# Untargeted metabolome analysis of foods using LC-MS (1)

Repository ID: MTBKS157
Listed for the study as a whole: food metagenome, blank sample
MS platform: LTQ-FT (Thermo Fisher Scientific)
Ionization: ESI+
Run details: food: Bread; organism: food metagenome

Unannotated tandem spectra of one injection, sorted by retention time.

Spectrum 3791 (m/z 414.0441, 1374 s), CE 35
m/z	Abund (%)
182.980	6
235.221	6
294.008	12
298.107	17
301.055	31
306.032	2
315.820	31
323.982	100
333.126	20
352.063	10
353.144	12
355.035	3
359.826	4
368.157	3
396.252	48

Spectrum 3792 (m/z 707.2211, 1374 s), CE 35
m/z	Abund (%)
233.108	8
310.939	5
364.006	11
365.288	100
578.945	16
600.552	2
614.606	3
617.331	3
640.319	11
652.513	4
688.456	3
689.466	12

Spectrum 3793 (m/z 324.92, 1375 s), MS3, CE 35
m/z	Abund (%)
126.832	27
145.061	9
162.937	100
204.680	7
216.528	11
223.196	16
252.924	5
270.998	26
288.784	52
316.204	21

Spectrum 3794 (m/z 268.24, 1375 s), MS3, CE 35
m/z	Abund (%)
212.038	100
252.081	6

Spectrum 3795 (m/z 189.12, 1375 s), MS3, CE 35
m/z	Abund (%)
171.224	100

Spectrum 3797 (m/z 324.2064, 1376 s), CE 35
m/z	Abund (%)
212.108	3
268.121	100

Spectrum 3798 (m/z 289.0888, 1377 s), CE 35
m/z	Abund (%)
171.089	5
189.036	100
262.091	2
270.014	3
271.139	36
279.867	9
284.021	2

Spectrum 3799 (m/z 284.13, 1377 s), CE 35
m/z	Abund (%)
151.957	100
163.008	3
249.147	25
252.806	11
255.850	2
265.226	17
266.238	36
267.105	14

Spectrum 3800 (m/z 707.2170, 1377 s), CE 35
m/z	Abund (%)
365.224	100
455.238	3
487.112	3
543.508	5
546.406	4
547.107	10
573.208	7
594.552	4
605.661	2
609.587	7
652.785	5
663.163	8
667.743	17
671.067	10
678.173	6
688.551	4

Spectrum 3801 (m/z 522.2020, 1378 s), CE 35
m/z	Abund (%)
255.263	23
290.185	36
324.958	76
343.170	6
365.346	5
388.471	6
396.045	11
454.789	6
468.540	7
481.973	9
486.290	76
487.005	28
490.017	30
491.933	6
503.924	100
504.930	49
507.148	60
512.733	63
513.490	99

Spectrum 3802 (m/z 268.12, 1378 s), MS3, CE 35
m/z	Abund (%)
212.073	100
252.136	8

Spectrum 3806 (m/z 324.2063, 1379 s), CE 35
m/z	Abund (%)
212.113	3
268.226	100
305.970	2

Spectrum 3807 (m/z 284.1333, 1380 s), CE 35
m/z	Abund (%)
151.965	100
163.116	6
248.060	3
249.032	49
252.843	8
266.196	55
267.009	27

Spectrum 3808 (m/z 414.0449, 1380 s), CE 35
m/z	Abund (%)
248.037	3
265.074	3
282.129	4
294.043	33
296.720	5
301.358	5
302.143	3
305.919	10
318.001	3
324.010	100
328.400	2
332.964	3
357.966	2
366.344	7
367.998	3
368.947	6
370.185	3
372.845	5
377.899	9
383.423	3
395.479	9
396.166	37
398.726	4
402.380	7
405.404	8
406.141	7
406.895	9

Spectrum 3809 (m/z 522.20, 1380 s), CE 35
m/z	Abund (%)
185.031	5
264.238	6
279.093	5
286.356	9
288.944	4
298.272	6
303.258	4
324.918	68
328.098	9
339.157	6
343.067	17
359.318	5
363.906	11
382.063	5
390.240	3
391.298	8
410.447	5
411.255	5
412.299	12
431.731	6
438.517	8
462.041	4
463.055	5
475.776	4
481.072	15
486.742	100
487.461	6
490.350	4
498.540	7
499.816	9
503.113	32
504.113	46
504.943	16
506.125	4
511.434	19
513.476	34

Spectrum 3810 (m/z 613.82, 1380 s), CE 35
m/z	Abund (%)
201.258	27
289.183	19
325.061	19
354.181	13
356.116	79
451.196	92
455.205	13
465.051	24
524.901	30
546.999	29
551.278	18
577.137	100
596.184	93
600.216	36

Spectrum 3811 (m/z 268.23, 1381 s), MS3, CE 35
m/z	Abund (%)
212.096	100
252.229	4

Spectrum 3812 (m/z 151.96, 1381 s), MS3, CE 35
m/z	Abund (%)
114.693	100

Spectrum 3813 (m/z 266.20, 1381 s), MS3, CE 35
m/z	Abund (%)
96.165	10
113.068	12
140.236	19
177.350	22
182.301	14
205.436	16
222.145	7
223.977	22
228.574	13
234.960	8
249.135	100

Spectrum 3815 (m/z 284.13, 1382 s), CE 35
m/z	Abund (%)
151.966	100
162.859	10
243.125	3
247.290	3
249.007	45
252.769	12
265.199	31
266.251	46
267.109	30

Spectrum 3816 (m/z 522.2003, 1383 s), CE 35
m/z	Abund (%)
244.245	7
254.122	4
270.964	2
289.131	7
291.336	8
309.296	2
313.305	6
320.167	6
325.226	37
342.360	14
351.268	5
376.937	8
383.850	7
393.119	3
405.145	5
408.473	13
413.352	6
417.255	20
418.281	8
430.219	9
438.166	8
461.013	35
462.078	9
465.957	5
481.547	32
484.771	6
486.542	100
489.808	30
491.432	45
494.811	9
503.536	26
504.292	48
505.113	15
505.765	43
511.227	31
513.915	4

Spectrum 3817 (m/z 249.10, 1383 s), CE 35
m/z	Abund (%)
74.900	6
114.965	13
117.060	9
127.862	7
130.871	42
149.017	75
173.056	62
175.077	11
203.089	10
207.067	3
217.161	9
231.097	100

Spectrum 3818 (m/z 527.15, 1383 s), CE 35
m/z	Abund (%)
185.128	3
347.266	32
365.105	100
366.193	4
427.182	9
437.340	4
467.459	12
508.682	5
509.395	15
511.540	5
513.051	18

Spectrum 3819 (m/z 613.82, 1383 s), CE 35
m/z	Abund (%)
259.258	7
307.178	5
371.977	9
403.324	14
421.037	24
433.023	9
434.413	16
442.674	20
451.315	25
469.066	17
486.774	18
493.727	5
511.035	12
522.870	10
523.771	10
529.742	7
532.166	11
561.155	10
567.220	10
575.032	13
577.112	100
578.132	43
581.915	6
595.836	70
596.702	6
597.497	45
598.901	8
604.325	16

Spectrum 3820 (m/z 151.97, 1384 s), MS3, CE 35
m/z	Abund (%)
109.143	33
135.134	100

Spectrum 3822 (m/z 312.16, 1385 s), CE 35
m/z	Abund (%)
180.007	100
249.092	26
271.005	2
282.257	3
294.040	5
302.936	4
306.130	2

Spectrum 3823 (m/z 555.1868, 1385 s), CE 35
m/z	Abund (%)
188.986	5
205.162	16
258.273	5
271.212	3
289.112	49
299.177	5
342.067	5
377.415	18
393.271	4
395.911	7
424.306	13
455.003	6
464.430	7
465.058	16
470.309	4
489.230	10
494.601	36
501.075	9
508.687	9
513.873	13
516.843	6
518.397	24
519.366	10
528.019	3
536.938	100
537.994	8
541.860	4
543.233	8

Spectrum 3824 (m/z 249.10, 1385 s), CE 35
m/z	Abund (%)
100.907	3
116.933	5
130.997	29
148.979	72
172.881	61
174.824	5
193.057	4
203.024	5
204.090	2
230.989	100

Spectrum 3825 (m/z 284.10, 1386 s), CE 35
m/z	Abund (%)
121.097	3
135.910	3
152.017	100
162.917	6
247.226	3
249.094	52
252.911	15
265.107	67
266.161	45
267.058	36

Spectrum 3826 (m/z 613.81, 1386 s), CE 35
m/z	Abund (%)
182.054	29
229.073	8
269.161	58
307.261	17
433.195	16
451.368	23
516.392	33
539.786	36
560.942	34
577.245	100
595.267	73

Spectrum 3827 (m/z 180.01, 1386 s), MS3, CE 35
m/z	Abund (%)
134.895	50
137.068	100

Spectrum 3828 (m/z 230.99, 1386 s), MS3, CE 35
m/z	Abund (%)
130.909	100
132.691	14
162.952	26
168.822	47
187.152	57
202.985	20

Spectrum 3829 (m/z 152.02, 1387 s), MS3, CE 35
m/z	Abund (%)
110.209	100
135.312	80

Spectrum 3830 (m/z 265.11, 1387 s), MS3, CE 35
m/z	Abund (%)
120.769	21
203.348	80
247.342	15
248.161	100

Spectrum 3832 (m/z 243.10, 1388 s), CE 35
m/z	Abund (%)
81.084	9
94.897	4
117.009	11
126.958	89
137.131	4
139.148	3
142.057	4
153.200	9
158.066	9
161.203	3
161.953	10
167.034	3
170.001	8
182.790	8
184.025	14
196.915	13
198.001	13
199.168	9
201.912	27
206.856	48
211.070	2
214.955	15
222.948	4
224.936	100
228.840	11

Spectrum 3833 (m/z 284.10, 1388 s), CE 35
m/z	Abund (%)
151.979	100
163.085	5
247.313	4
249.119	42
252.952	6
265.159	39
266.197	34
267.031	28

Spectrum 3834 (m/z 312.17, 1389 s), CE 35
m/z	Abund (%)
180.023	100
214.953	2
222.077	5
249.107	27
270.983	4
276.965	2
288.904	3
294.242	3

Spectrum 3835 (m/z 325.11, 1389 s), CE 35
m/z	Abund (%)
268.133	100
269.232	36
288.775	3

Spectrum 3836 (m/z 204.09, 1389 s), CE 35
m/z	Abund (%)
84.973	2
95.902	18
97.057	3
108.943	3
114.016	47
125.995	30
126.971	5
138.047	23
143.875	36
144.963	9
149.975	6
156.006	15
158.083	26
162.976	17
167.926	100
180.856	4
185.951	54
186.968	4

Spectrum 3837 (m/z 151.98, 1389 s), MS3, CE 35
m/z	Abund (%)
134.973	100
